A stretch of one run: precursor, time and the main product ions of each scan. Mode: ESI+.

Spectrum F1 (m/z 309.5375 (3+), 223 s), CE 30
+++ (30-100%): m/z 123.1172; 102.0917; 202.1079; 165.1085; 246.1347; 216.1238
++ (10-30%): m/z 143.0947; 260.1500; 302.1979; 324.2197

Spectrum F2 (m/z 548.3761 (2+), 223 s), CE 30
+++ (30-100%): m/z 146.1180; 123.1173; 912.5809; 356.7421; 202.1079; 397.7806; 548.3800; 184.1706; 144.1016; 284.1852

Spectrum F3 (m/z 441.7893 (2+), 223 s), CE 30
+++ (30-100%): m/z 102.0919; 216.1238; 123.1174; 334.7302
++ (10-30%): m/z 709.6784; 202.1079; 284.1854; 119.1398; 348.1360; 181.5884

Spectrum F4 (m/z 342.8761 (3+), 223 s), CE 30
+++ (30-100%): m/z 202.1079; 123.1174; 143.0949; 216.1247; 246.1341; 184.1339; 416.2321
++ (10-30%): m/z 230.8227; 269.4583; 145.0489

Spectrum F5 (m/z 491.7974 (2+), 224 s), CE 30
+++ (30-100%): m/z 202.1080; 216.1232; 123.1176; 284.6837
++ (10-30%): m/z 485.2889; 284.1852; 285.1847; 384.7354; 245.1513; 129.9469

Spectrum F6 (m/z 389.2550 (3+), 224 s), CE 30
+++ (30-100%): m/z 202.1079; 123.1172; 216.1237; 284.6851; 143.0950
++ (10-30%): m/z 193.1396; 285.1858; 184.1339; 284.1879; 149.0243

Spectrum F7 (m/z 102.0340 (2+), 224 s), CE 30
+++ (30-100%): m/z 79.0181; 70.0128
++ (10-30%): m/z 88.0234; 56.9650; 67.5101; 90.5261; 58.5047
+ (0-10%): m/z 81.5207; 76.5154; 99.5314

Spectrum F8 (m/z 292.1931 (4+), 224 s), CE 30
+++ (30-100%): m/z 202.1081; 123.1172; 143.0946; 193.1391; 216.1238
++ (10-30%): m/z 302.1971; 184.1341; 145.0499; 245.1506; 250.1553

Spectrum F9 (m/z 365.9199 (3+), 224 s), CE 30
+++ (30-100%): m/z 202.1075; 123.1178; 193.1395; 146.1180
++ (10-30%): m/z 356.7421; 440.6248; 146.0230; 821.6085; 182.1798; 115.4391

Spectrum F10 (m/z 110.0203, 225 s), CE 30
+++ (30-100%): m/z 87.0042; 77.9989
++ (10-30%): m/z 110.0203; 42.0340; 88.0044

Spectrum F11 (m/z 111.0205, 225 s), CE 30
+++ (30-100%): m/z 87.0043; 77.9990
++ (10-30%): m/z 88.0044; 42.0340
+ (0-10%): m/z 97.0098; 89.0022

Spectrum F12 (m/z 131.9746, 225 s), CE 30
+++ (30-100%): m/z 86.0966
+ (0-10%): m/z 88.0047; 89.9403; 87.1001

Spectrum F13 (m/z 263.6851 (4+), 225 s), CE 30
+++ (30-100%): m/z 123.1172; 202.1080; 193.1391; 302.1971; 143.0945
++ (10-30%): m/z 345.2400; 193.6407; 145.0502; 284.1863; 184.1338

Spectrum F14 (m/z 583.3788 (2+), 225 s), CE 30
+++ (30-100%): m/z 216.1237; 123.1173; 202.1078; 476.3158; 485.2904
++ (10-30%): m/z 184.1709; 285.1835; 284.1862; 375.7688; 334.7296

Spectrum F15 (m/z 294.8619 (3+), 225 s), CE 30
+++ (30-100%): m/z 123.1171; 202.1086; 102.0921; 143.0946; 193.1391; 302.1967
++ (10-30%): m/z 233.4895; 289.5536; 103.1951; 160.0155

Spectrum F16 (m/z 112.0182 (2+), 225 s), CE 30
+++ (30-100%): m/z 88.0045; 99.5125; 89.0022; 100.5102; 97.0098
++ (10-30%): m/z 112.0182; 98.0075; 88.5032; 100.0120; 90.5071

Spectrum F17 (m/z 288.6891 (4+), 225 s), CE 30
+++ (30-100%): m/z 202.1087; 123.1179; 145.0500; 162.0787; 839.2723
++ (10-30%): m/z 139.6773; 255.7997

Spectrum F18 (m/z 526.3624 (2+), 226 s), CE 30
+++ (30-100%): m/z 375.7682; 868.5559; 123.1173; 202.1081; 334.7288; 184.1702; 585.3757; 485.2867; 526.3635; 869.5582

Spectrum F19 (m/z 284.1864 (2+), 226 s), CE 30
+++ (30-100%): m/z 202.1082; 123.1174; 243.1471; 284.1858
++ (10-30%): m/z 81.0702; 445.2551; 145.0500; 243.6497; 324.2191
+ (0-10%): m/z 143.0942

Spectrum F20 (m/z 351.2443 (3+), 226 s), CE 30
+++ (30-100%): m/z 202.1082; 123.1173; 193.1392; 143.0946; 302.1972
++ (10-30%): m/z 334.7288; 216.1237; 284.1867; 585.3769; 284.6835

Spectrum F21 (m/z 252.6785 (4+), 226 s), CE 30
+++ (30-100%): m/z 123.1173; 202.1085; 258.1704
++ (10-30%): m/z 193.1389; 193.0870; 171.1263; 302.1941; 145.0504; 512.7097; 195.7475

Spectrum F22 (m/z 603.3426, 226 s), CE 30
+++ (30-100%): m/z 567.3656; 485.2906
++ (10-30%): m/z 568.3721; 255.1635; 202.1086; 347.8071

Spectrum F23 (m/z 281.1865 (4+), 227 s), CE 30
+++ (30-100%): m/z 123.1174; 171.1264; 202.1083; 143.0949; 216.1240; 258.1713
++ (10-30%): m/z 250.1567; 909.9062; 1034.4529; 140.1443

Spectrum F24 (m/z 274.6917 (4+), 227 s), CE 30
+++ (30-100%): m/z 123.1177; 202.1084; 193.1397; 143.0950; 302.1977
++ (10-30%): m/z 114.5655; 607.7081; 246.1348; 155.7903; 123.4652

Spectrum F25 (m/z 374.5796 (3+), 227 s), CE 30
+++ (30-100%): m/z 202.1090; 216.1235; 123.1175; 171.1262; 258.1725; 184.1351; 203.1101; 827.3135; 959.6778; 171.6263

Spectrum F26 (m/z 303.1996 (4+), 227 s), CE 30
+++ (30-100%): m/z 202.1095; 143.0950; 729.0679; 397.5897; 299.4964
++ (10-30%): m/z 165.1084

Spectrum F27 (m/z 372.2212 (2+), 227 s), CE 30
+++ (30-100%): m/z 143.0943; 123.1175; 216.1241; 202.1083; 246.1356
++ (10-30%): m/z 250.1556; 324.2190; 217.1277; 81.0706; 156.1014

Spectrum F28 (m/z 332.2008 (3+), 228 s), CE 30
+++ (30-100%): m/z 202.1083; 143.0950; 123.1179; 346.1531
++ (10-30%): m/z 546.2566; 228.1221; 149.6975

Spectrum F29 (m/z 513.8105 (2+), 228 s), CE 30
+++ (30-100%): m/z 216.1231; 123.1172; 346.1515
++ (10-30%): m/z 381.9027; 146.6680; 235.4647; 118.1364; 386.3529; 240.7058; 284.6818

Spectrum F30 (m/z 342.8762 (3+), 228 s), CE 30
+++ (30-100%): m/z 123.1172; 143.0943; 202.1077; 216.1246; 346.1504; 145.0499; 184.1346; 215.1151; 245.1508
++ (10-30%): m/z 193.1409

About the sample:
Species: Acinetobacter johnsonii
Mass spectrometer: Thermo Orbitrap Exploris 120
Group: psychrophile
Material: sterilized milk culture
Treatment: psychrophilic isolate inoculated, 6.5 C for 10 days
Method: positive ion mode
Strain: isolate F22
Sample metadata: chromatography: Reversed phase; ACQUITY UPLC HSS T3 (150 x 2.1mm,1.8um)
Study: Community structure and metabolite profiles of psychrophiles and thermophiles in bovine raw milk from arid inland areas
